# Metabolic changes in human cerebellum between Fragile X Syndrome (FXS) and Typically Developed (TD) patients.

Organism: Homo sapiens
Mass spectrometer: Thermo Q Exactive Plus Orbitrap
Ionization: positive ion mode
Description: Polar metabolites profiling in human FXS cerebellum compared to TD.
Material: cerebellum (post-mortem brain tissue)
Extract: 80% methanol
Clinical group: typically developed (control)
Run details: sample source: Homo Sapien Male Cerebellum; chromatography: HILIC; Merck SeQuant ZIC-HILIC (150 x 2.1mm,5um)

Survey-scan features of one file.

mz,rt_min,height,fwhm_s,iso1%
227.200,14.58,2.7e4,25,-
150.991,14.58,2.7e4,44,-
300.906,14.58,2.6e4,93,-
307.948,14.58,2.6e4,10,-
316.284,14.58,2.4e4,33,-
214.144,14.58,1.9e4,9,-
122.086,14.58,1.8e4,12,-
159.157,14.61,2.3e4,39,-
227.164,14.61,2.0e4,9,-
166.065,14.61,2.0e4,16,-
168.946,14.61,1.7e4,19,-
198.962,14.63,3.3e4,64,-
107.049,14.63,2.4e4,23,-
184.133,14.63,2.2e4,26,-
173.129,14.63,2.0e4,12,-
143.011,14.63,1.9e4,17,-
199.185,14.63,1.7e4,13,-
685.203,14.66,3.0e4,62,-
209.154,14.66,2.9e4,89,-
325.143,14.66,2.9e4,15,-
253.216,14.66,2.8e4,30,-
194.154,14.66,2.6e4,7,-
216.878,14.66,2.6e4,122,-
169.122,14.66,2.5e4,29,-
155.047,14.66,2.5e4,31,-
353.207,14.68,2.8e4,44,-
226.180,14.68,2.1e4,16,-
121.101,14.68,1.7e4,15,-
214.981,14.70,2.9e4,44,-
143.118,14.70,2.6e4,94,-
123.080,14.70,2.3e4,25,-
342.139,14.70,2.2e4,16,-
223.169,14.70,2.1e4,46,-
286.958,14.70,2.0e4,28,-
222.149,14.70,2.0e4,9,-
119.090,14.70,1.8e4,9,-
141.051,14.73,2.3e4,19,-
98.060,14.73,2.3e4,28,-
126.103,14.73,2.2e4,25,-
171.101,14.73,2.1e4,7,-
308.279,14.73,1.9e4,17,-
199.176,14.75,1.7e4,9,-
158.992,14.78,3.1e4,167,-
192.138,14.78,2.6e4,70,-
221.928,14.78,2.4e4,6,-
134.118,14.78,2.1e4,16,-
206.190,14.78,1.8e4,12,-
198.124,14.78,1.8e4,13,-
271.227,14.80,3.0e4,19,-
124.112,14.80,2.8e4,25,-
183.186,14.80,2.7e4,62,-
187.096,14.80,2.7e4,30,-
219.027,14.80,2.6e4,58,-
249.929,14.80,2.4e4,51,-
249.893,14.80,2.3e4,16,-
300.253,14.80,2.1e4,6,-
196.876,14.85,3.0e4,110,-
284.961,14.85,2.8e4,41,-
126.066,14.85,2.1e4,22,-
147.085,14.85,2.1e4,12,-
188.107,14.85,1.9e4,22,-
124.041,14.87,3.9e4,31,-
123.081,14.87,2.7e4,9,-
437.345,14.87,2.7e4,7,-
107.967,14.87,2.4e4,10,-
185.128,14.87,2.2e4,17,-
169.086,14.87,1.9e4,20,-
272.222,14.87,1.9e4,9,-
237.944,14.90,2.8e4,12,-
190.050,14.90,2.5e4,10,-
144.065,14.90,2.5e4,26,-
140.082,14.90,2.2e4,20,-
139.941,14.90,2.1e4,12,-
237.955,14.92,3.0e4,45,-
155.047,14.92,2.6e4,13,-
126.055,14.92,2.4e4,16,-
134.081,14.95,7.0e4,68,-
254.898,14.95,3.6e4,25,-
226.994,14.97,4.0e4,179,-
174.149,14.97,2.4e4,54,-
197.154,15.00,3.2e4,62,-
83.050,15.00,2.4e4,15,-
241.216,15.00,1.9e4,15,-
247.897,15.02,2.2e4,23,-
114.105,15.02,2.2e4,10,-
420.331,15.04,2.9e4,32,-
147.065,15.04,2.6e4,41,-
216.159,15.07,3.1e4,81,-
81.070,15.07,2.9e4,93,-
190.050,15.07,2.2e4,9,-
214.144,15.07,1.8e4,22,-
308.007,15.09,3.1e4,73,-
157.086,15.09,2.6e4,73,-
120.066,15.09,2.4e4,84,-
213.185,15.09,2.2e4,10,-
192.920,15.09,1.8e4,15,-
124.041,15.12,4.0e4,22,-
171.142,15.12,3.1e4,25,-
137.025,15.12,2.4e4,32,-
685.202,15.12,2.3e4,35,-
151.087,15.12,2.2e4,33,-
138.055,15.12,2.2e4,9,-
437.345,15.12,2.1e4,9,-
166.046,15.12,1.9e4,23,-
288.196,15.12,1.9e4,19,-
221.928,15.14,3.3e4,12,-
213.148,15.14,3.0e4,76,-
760.219,15.14,2.5e4,44,-
229.235,15.14,2.5e4,22,-
87.045,15.14,2.4e4,33,-
131.082,15.14,2.3e4,54,-
159.149,15.14,2.2e4,29,-
143.011,15.14,2.0e4,10,-
172.112,15.16,3.1e4,19,-
258.206,15.16,2.6e4,97,-
126.066,15.16,2.4e4,9,-
169.122,15.16,2.3e4,38,-
300.253,15.16,2.0e4,17,-
156.955,15.16,1.8e4,15,-
146.165,15.19,2.6e4,12,-
115.095,15.19,2.5e4,70,-
488.358,15.21,1.3e5,57,31
577.414,15.21,1.2e5,16,-
444.332,15.21,6.3e4,19,-
159.157,15.21,2.4e4,26,-
336.310,15.21,2.4e4,41,-
169.086,15.21,2.0e4,6,-
88.079,15.24,4.4e4,41,-
171.157,15.24,3.0e4,73,-
116.976,15.24,2.1e4,10,-
290.269,15.24,2.1e4,29,-
146.154,15.24,2.0e4,17,-
213.112,15.24,1.9e4,19,-
278.211,15.24,1.9e4,16,-
107.049,15.26,2.6e4,28,-
686.201,15.26,2.3e4,22,-
185.128,15.26,2.2e4,16,-
120.089,15.26,2.2e4,30,-
97.065,15.29,2.7e4,54,-
256.175,15.29,2.5e4,60,-
370.233,15.29,2.5e4,10,-
107.967,15.29,2.2e4,10,-
256.263,15.31,2.6e4,45,-
270.242,15.33,2.0e4,15,-
147.084,15.33,2.0e4,19,-
258.170,15.36,2.8e4,20,-
753.517,15.36,2.7e4,52,-
437.345,15.36,2.5e4,19,-
227.200,15.36,2.5e4,42,-
249.929,15.36,2.1e4,12,-
219.027,15.36,1.7e4,15,-
194.154,15.38,2.6e4,44,-
272.222,15.38,2.4e4,28,-
184.985,15.38,2.2e4,19,-
200.201,15.41,3.2e4,106,-
308.279,15.41,2.7e4,19,-
98.060,15.41,2.3e4,25,-
204.123,15.41,2.2e4,12,-
278.898,15.43,3.5e4,193,-
316.284,15.43,2.7e4,33,-
150.991,15.43,1.9e4,7,-
278.970,15.43,1.8e4,10,-
221.928,15.43,1.8e4,10,-
258.939,15.46,3.0e4,42,-
201.112,15.46,1.8e4,15,-
117.066,15.48,3.0e4,113,-
132.077,15.48,2.8e4,12,-
309.041,15.48,2.7e4,91,-
286.958,15.48,2.4e4,22,-
212.128,15.48,2.0e4,13,-
98.985,15.50,2.9e4,170,-
123.080,15.50,2.5e4,49,-
157.097,15.50,2.5e4,45,-
138.055,15.50,2.4e4,33,-
198.185,15.50,2.3e4,7,-
144.064,15.50,2.2e4,20,-
182.897,15.50,2.0e4,12,-
211.096,15.50,2.0e4,19,-
196.876,15.53,2.7e4,10,-
151.112,15.53,2.5e4,9,-
230.139,15.53,2.2e4,62,-
285.181,15.53,2.2e4,13,-
126.066,15.53,1.9e4,15,-
370.201,15.53,1.8e4,20,-
199.185,15.53,1.8e4,9,-
285.200,15.55,3.2e4,60,-
160.108,15.58,2.5e4,23,-
254.898,15.58,2.5e4,12,-
142.097,15.58,2.2e4,15,-
124.041,15.60,5.2e4,67,-
87.045,15.60,2.2e4,9,-
255.195,15.62,2.9e4,65,-
183.186,15.62,2.4e4,41,-
197.017,15.62,2.4e4,7,-
249.929,15.62,2.3e4,12,-
119.090,15.62,2.2e4,25,-
169.122,15.65,3.0e4,9,-
208.133,15.65,2.5e4,44,-
223.169,15.65,2.0e4,16,-
74.095,15.67,6.2e4,87,-
140.082,15.67,2.5e4,35,-
251.200,15.67,2.2e4,55,-
188.107,15.67,1.9e4,29,-
196.876,15.70,3.0e4,33,-
171.100,15.70,2.6e4,20,-
150.991,15.70,2.6e4,20,-
137.025,15.70,2.5e4,33,-
219.983,15.70,2.5e4,30,-
190.050,15.70,2.5e4,41,-
213.112,15.70,2.3e4,9,-
137.071,15.70,2.3e4,15,-
222.149,15.70,2.2e4,19,-
171.142,15.72,3.1e4,26,-
226.180,15.72,2.3e4,10,-
308.279,15.75,2.6e4,23,-
197.117,15.75,2.2e4,33,-
241.216,15.77,2.6e4,77,-
685.203,15.77,1.9e4,17,-
204.123,15.77,1.8e4,10,-
239.106,15.79,2.6e4,68,-
96.064,15.79,2.4e4,68,-
151.112,15.79,2.4e4,17,-
225.185,15.79,2.2e4,20,-
144.065,15.82,2.9e4,22,-
201.976,15.84,3.4e4,73,-
212.081,15.84,2.6e4,28,-
211.133,15.84,2.5e4,41,-
196.126,15.87,3.4e4,65,-
353.207,15.87,3.2e4,68,-
183.186,15.87,2.7e4,26,-
126.103,15.87,2.6e4,16,-
184.170,15.87,2.5e4,64,-
137.096,15.87,2.5e4,16,-
316.284,15.87,2.4e4,23,-
133.097,15.87,2.1e4,19,-
300.253,15.87,2.0e4,10,-
124.087,15.89,6.2e4,209,-
197.154,15.89,2.7e4,36,-
258.939,15.89,2.3e4,10,-
158.992,15.92,2.9e4,41,-
288.196,15.92,2.1e4,16,-
304.175,15.94,4.1e4,32,-
141.051,15.94,2.2e4,6,-
290.269,15.94,1.9e4,12,-
134.081,15.96,6.3e4,19,-
212.087,15.96,6.1e4,84,-
83.050,15.96,2.8e4,58,-
115.095,15.96,2.6e4,32,-
258.206,15.96,2.6e4,22,-
198.149,15.96,2.4e4,30,-
204.123,15.96,2.3e4,12,-
147.085,15.96,2.2e4,17,-
300.217,15.96,2.0e4,29,-
238.952,15.99,2.6e4,15,-
107.086,15.99,2.4e4,12,-
187.096,16.01,2.8e4,23,-
123.081,16.01,2.6e4,9,-
119.090,16.01,2.5e4,19,-
185.128,16.01,2.2e4,36,-
666.467,16.01,2.0e4,10,-
254.898,16.01,2.0e4,19,-
98.985,16.04,2.8e4,19,-
278.898,16.04,2.7e4,26,-
140.996,16.04,2.4e4,49,-
365.105,16.04,2.3e4,15,-
112.018,16.06,3.0e4,46,-
140.082,16.06,2.7e4,19,-
325.143,16.06,2.4e4,42,-
229.235,16.06,2.4e4,17,-
147.113,16.06,2.1e4,20,-
169.086,16.08,2.1e4,25,-
199.176,16.08,1.6e4,17,-
195.138,16.11,3.3e4,195,-
147.065,16.11,2.5e4,42,-
272.222,16.11,2.1e4,7,-
146.154,16.11,2.0e4,20,-
116.976,16.13,3.0e4,51,-
192.138,16.13,2.6e4,60,-
126.066,16.13,2.3e4,12,-
212.149,16.13,2.2e4,16,-
213.112,16.16,2.5e4,9,-
169.122,16.16,2.2e4,29,-
246.170,16.16,2.0e4,13,-
175.119,16.18,2.7e4,12,-
253.216,16.18,2.5e4,12,-
131.082,16.18,1.9e4,10,-
201.112,16.18,1.7e4,17,-
123.080,16.21,2.4e4,10,-
127.075,16.23,2.4e4,36,-
198.124,16.23,1.8e4,13,-
159.149,16.25,2.5e4,12,-
171.142,16.28,2.8e4,25,-
300.217,16.28,2.4e4,12,-
196.126,16.30,2.3e4,12,-
180.138,16.33,3.1e4,205,-
139.112,16.33,2.2e4,12,-
144.066,16.33,2.2e4,13,-
222.149,16.33,1.7e4,17,-
832.239,16.37,2.2e4,9,-
